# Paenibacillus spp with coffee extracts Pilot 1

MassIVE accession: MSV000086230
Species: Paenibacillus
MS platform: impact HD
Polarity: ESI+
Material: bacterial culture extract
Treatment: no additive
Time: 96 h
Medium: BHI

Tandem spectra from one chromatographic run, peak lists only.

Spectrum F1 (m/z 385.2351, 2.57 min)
low abundance, up to 15% | 84.0395, 110.0350, 116.0355, 120.0465, 129.0696, 136.0437, 143.0870, 169.1059, 171.0865, 183.1229, 211.1220, 216.1212, 226.1324, 254.1335, 255.1186, 266.1066
less abundant, 15 to 50% | 70.0209, 86.0559, 127.0531, 155.0524, 272.1443
abundant, over 50% | 215.1167

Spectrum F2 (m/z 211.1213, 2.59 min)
low abundance, up to 15% | 110.0255, 111.9911, 113.0345, 114.0557, 125.0373, 126.0447, 127.0527, 137.0394, 139.0995, 153.0360, 155.0495, 155.1249, 166.0952, 167.1263, 194.0927
less abundant, 15 to 50% | 70.0211, 86.0557, 98.0215, 138.0959, 183.1231, 211.1214
abundant, over 50% | 154.0443

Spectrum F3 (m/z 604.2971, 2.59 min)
low abundance, up to 15% | 228.0849, 229.0968, 234.1110, 245.0938
less abundant, 15 to 50% | 70.0209, 116.0354, 262.1085, 327.1617, 342.1686, 360.1810, 441.2278, 461.2335, 490.2323, 604.2964
abundant, over 50% | 136.0436, 169.1060, 197.1044, 227.0815, 233.1079, 261.1054, 326.1579, 489.2293

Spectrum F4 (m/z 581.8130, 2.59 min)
low abundance, up to 15% | 86.0194, 127.0533, 171.0855, 381.2031, 438.2258, 556.2897
less abundant, 15 to 50% | 143.0505, 143.0871, 155.0523, 183.1235, 211.1215, 268.1123, 327.1092, 345.1218, 353.2068, 411.7184, 412.2203, 497.7603, 555.2863
abundant, over 50% | 171.0491, 496.7568, 497.2574

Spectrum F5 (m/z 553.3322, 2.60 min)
low abundance, up to 15% | 70.0209, 86.0559, 120.0463, 129.0695, 130.0174, 136.0435, 155.0525, 169.1062, 171.0490, 197.1044, 212.1242, 227.0821, 246.0974, 283.1277, 310.1991, 343.1844, 553.3303
less abundant, 15 to 50% | 147.0463, 183.1236, 211.1215, 245.0947
abundant, over 50% | 244.1096

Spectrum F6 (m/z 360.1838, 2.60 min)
low abundance, up to 15% | 84.0401, 86.0557, 110.0365, 112.0508, 115.0502, 116.0353, 129.0695, 136.0464, 153.0724, 181.0724, 183.1234, 201.0828, 211.1230, 217.1114, 230.1355, 263.1239, 292.9709, 312.1765
less abundant, 15 to 50% | 70.0211, 104.0157, 120.0460
abundant, over 50% | 229.1338

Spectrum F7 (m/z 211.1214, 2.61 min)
low abundance, up to 15% | 69.0248, 71.0248, 72.0007, 110.0235, 111.9912, 113.0357, 126.0459, 127.0533, 137.0390, 155.0500, 155.1250, 166.0951, 194.0928
less abundant, 15 to 50% | 86.0558, 98.0216, 114.0558, 153.0364, 183.1234, 211.1211
abundant, over 50% | 70.0210, 138.0961, 154.0443

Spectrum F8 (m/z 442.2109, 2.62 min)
less abundant, 15 to 50% | 74.0165, 84.0037, 102.0175, 140.0394, 156.0476, 168.0379, 181.0346, 185.0664, 199.0477, 227.0452, 231.0771, 235.0994, 251.1312, 253.1111
abundant, over 50% | 86.0556, 110.0351, 116.0358, 129.0694, 173.0651, 203.0792, 217.0600, 245.0575

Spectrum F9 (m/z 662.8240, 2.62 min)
low abundance, up to 15% | 129.0696, 140.0394, 156.0470, 168.0372, 185.0665, 204.0824, 358.1493, 372.1810, 547.7755, 605.7921, 622.3301
less abundant, 15 to 50% | 110.0350, 116.0352, 235.0979, 245.0582, 253.1107, 346.1131, 475.1616, 605.2914
abundant, over 50% | 203.0792, 231.0773, 662.8228

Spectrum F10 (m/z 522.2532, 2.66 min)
low abundance, up to 15% | 70.0212, 86.0191, 120.0470, 129.0690, 134.9646, 143.0501, 188.0452, 193.0731, 285.0951
less abundant, 15 to 50% | 98.9373, 116.9510, 136.0437, 171.0496, 211.1217, 302.1552, 303.1079, 309.0984, 328.1133, 333.1274, 346.1248
abundant, over 50% | 327.1099, 345.1217

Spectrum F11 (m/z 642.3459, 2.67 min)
low abundance, up to 15% | 70.0209, 118.0511, 143.0868, 217.0965, 227.1004, 229.0974, 258.0902, 314.1570, 356.1524, 358.1552, 375.1768, 454.2215, 474.2405, 525.2618
less abundant, 15 to 50% | 115.0513, 198.0997, 355.1498, 357.1654, 455.2085, 473.2373
abundant, over 50% | 226.0975, 472.2346

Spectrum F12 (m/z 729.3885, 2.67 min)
low abundance, up to 15% | 98.9371, 116.9509, 303.1078, 310.1006, 328.1127, 329.1117, 347.1257, 349.1160, 519.2442, 520.2494, 537.2559, 538.2582
less abundant, 15 to 50% | 309.0983, 346.1240
abundant, over 50% | 327.1098, 345.1213

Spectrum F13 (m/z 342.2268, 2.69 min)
low abundance, up to 15% | 71.0243, 84.0402, 86.0558, 98.0221, 110.0353, 120.0459, 129.0698, 132.0699, 136.0460, 183.1235, 184.1261, 211.1226, 230.1370, 231.1396
less abundant, 15 to 50% | 70.0209
abundant, over 50% | 229.1336

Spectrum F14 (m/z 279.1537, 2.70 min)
low abundance, up to 15% | 70.0205, 84.0393, 91.0142, 93.0318, 98.9372, 103.0169, 104.0202, 107.0124, 110.0348, 112.0503, 119.0145, 121.0307, 121.0497, 129.0689, 130.0711, 166.0583, 183.1236, 204.1155, 229.1347
less abundant, 15 to 50% | 86.0555, 136.0437
abundant, over 50% | 120.0461

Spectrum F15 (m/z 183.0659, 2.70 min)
low abundance, up to 15% | 88.9989, 116.0207, 124.0173, 128.0270, 129.0363, 138.0962, 139.0423, 140.0185, 141.0244, 142.0340, 143.0391, 154.0352, 155.0431, 156.0511, 166.0374, 167.0333, 168.0406, 169.0445, 181.0506
less abundant, 15 to 50% | 115.0190
abundant, over 50% | 183.0657

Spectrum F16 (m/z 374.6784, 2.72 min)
low abundance, up to 15% | 70.0211, 84.0032, 84.0399, 86.0556, 102.0175, 104.0159, 120.0460, 122.0255, 130.0532, 140.0394, 168.0567, 186.0695, 245.1091, 245.1491
less abundant, 15 to 50% | 129.0691, 147.0824, 185.0666, 217.1114, 226.1337, 233.0744
abundant, over 50% | 167.0536, 244.1460

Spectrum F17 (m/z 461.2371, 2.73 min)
low abundance, up to 15% | 84.0391, 86.0562, 101.0330, 104.0163, 110.0349, 112.0393, 113.0354, 120.0464, 129.0692, 136.0443, 139.0560, 158.0705, 171.0496, 183.1236, 206.0805, 211.1218, 230.1369, 233.0748
less abundant, 15 to 50% | 70.0211, 157.0680, 205.0771
abundant, over 50% | 229.1336

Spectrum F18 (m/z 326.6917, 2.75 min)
low abundance, up to 15% | 84.0033, 115.0512, 170.1093, 183.1232, 186.1425, 198.1033, 211.1215, 214.1399, 245.1122, 282.2017, 310.1981
less abundant, 15 to 50% | 70.0210, 72.0370, 86.0557, 130.0168, 197.1040, 213.1370, 227.0817
abundant, over 50% | 147.0458, 169.1061, 185.1393, 244.1097

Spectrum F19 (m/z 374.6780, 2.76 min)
low abundance, up to 15% | 84.0402, 102.0168, 104.0151, 116.0358, 130.0539, 197.1041, 209.1073, 215.1165, 243.1141, 245.1483
less abundant, 15 to 50% | 70.0211, 86.0559, 120.0462, 129.0694, 147.0824, 185.0665, 217.1117, 226.1347, 233.0745, 245.1100
abundant, over 50% | 167.0539, 244.1458

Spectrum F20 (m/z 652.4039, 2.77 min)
low abundance, up to 15% | 70.0212, 86.0559, 130.0172, 147.0459, 170.1086, 185.1392, 197.1039, 198.1057, 211.1225, 213.1374, 214.1406, 227.0813, 245.1121, 246.1142, 310.1983, 311.2021, 381.2760, 409.2721, 440.2431, 441.2465
less abundant, 15 to 50% | 169.1061
abundant, over 50% | 244.1099

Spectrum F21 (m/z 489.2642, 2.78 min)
low abundance, up to 15% | 86.0559, 110.0344, 116.0352, 129.0692, 154.0443, 155.0508, 171.0322, 217.1108, 234.1106, 243.0927, 279.1180, 374.1975, 376.1762
less abundant, 15 to 50% | 70.0212, 120.0463, 136.0439, 183.1236, 211.1218, 233.1086, 246.1131, 261.1047
abundant, over 50% | 245.1090

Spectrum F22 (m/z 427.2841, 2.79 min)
low abundance, up to 15% | 72.0370, 84.0403, 86.0555, 110.0356, 116.0354, 120.0464, 129.0698, 136.0434, 155.0527, 185.1393, 197.1043, 216.1198, 217.1125, 226.1325, 229.1334, 244.1460, 337.2106
less abundant, 15 to 50% | 70.0209, 169.1065, 183.1231, 211.1216
abundant, over 50% | 215.1167

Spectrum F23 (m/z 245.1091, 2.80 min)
low abundance, up to 15% | 91.0153, 98.0214, 103.0169, 105.0325, 111.9904, 121.0497, 125.0375, 126.0449, 130.0323, 131.0172, 137.0391, 148.0458, 155.0472, 160.0839, 170.0701, 217.1114, 245.1088
less abundant, 15 to 50% | 70.0210, 153.0363, 172.0853
abundant, over 50% | 120.0463, 154.0442

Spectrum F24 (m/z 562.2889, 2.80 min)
low abundance, up to 15% | 70.0210, 104.0157, 129.0696, 130.0535, 141.0349, 157.0680, 171.0491, 175.0808, 183.1232, 186.0701, 201.0827, 203.0792, 204.0832, 229.0803, 230.1375, 231.1389, 316.1187, 359.1811, 360.1841, 361.1864
less abundant, 15 to 50% | 185.0666
abundant, over 50% | 229.1338

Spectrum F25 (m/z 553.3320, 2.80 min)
low abundance, up to 15% | 70.0209, 86.0561, 155.0521, 167.0544, 183.1236, 184.0824, 195.0520, 211.1218, 226.0984, 230.1375, 267.1162, 286.1613, 308.1457, 309.1322, 325.1740, 326.1606, 343.1847, 383.2188, 440.2434
less abundant, 15 to 50% | 212.0806, 553.3301
abundant, over 50% | 229.1340

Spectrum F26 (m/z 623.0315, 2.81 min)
low abundance, up to 15% | 125.9582, 289.9281, 290.9125, 291.9228, 331.9406, 333.9373, 349.9532, 351.9486, 353.9445, 373.9542, 395.9594, 415.9645, 457.9779, 541.0052
less abundant, 15 to 50% | 393.9613, 413.9688, 455.9821, 475.9890, 477.9835, 558.0150
abundant, over 50% | 540.0034, 623.0311

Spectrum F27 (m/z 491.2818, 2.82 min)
low abundance, up to 15% | 72.0369, 119.0146, 120.0462, 137.0470, 183.1236, 190.0981, 199.0837, 227.0809, 231.1396, 236.1279, 245.1084, 263.1217
less abundant, 15 to 50% | 70.0209, 230.1368, 235.1237
abundant, over 50% | 136.0438, 229.1338

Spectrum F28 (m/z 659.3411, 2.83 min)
low abundance, up to 15% | 70.0209, 120.0467, 141.0707, 143.0874, 169.0699, 171.0855, 218.1148, 246.0975, 247.0981, 268.1479, 269.1506, 273.1425, 316.1524, 387.2295, 392.1728, 393.1765, 415.2245, 489.2296, 490.2321, 560.2679
less abundant, 15 to 50% | 217.1116
abundant, over 50% | 245.0943

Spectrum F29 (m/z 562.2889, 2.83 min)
low abundance, up to 15% | 70.0211, 86.0558, 104.0154, 120.0470, 129.0694, 130.0534, 141.0344, 155.0516, 157.0680, 171.0491, 175.0812, 183.1232, 186.0693, 201.0827, 203.0789, 229.0795, 230.1375, 316.1178, 359.1809, 360.1836
less abundant, 15 to 50% | 185.0661
abundant, over 50% | 229.1339

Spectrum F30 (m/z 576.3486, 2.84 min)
low abundance, up to 15% | 70.0209, 116.0354, 138.0345, 184.1268, 206.1055, 212.1244, 229.1336, 252.1344, 324.2155, 327.1971, 439.2845, 461.2810, 462.2843, 576.3486
less abundant, 15 to 50% | 110.0351, 178.1078, 224.1370, 326.1942
abundant, over 50% | 183.1234, 211.1214, 223.1340, 251.1314
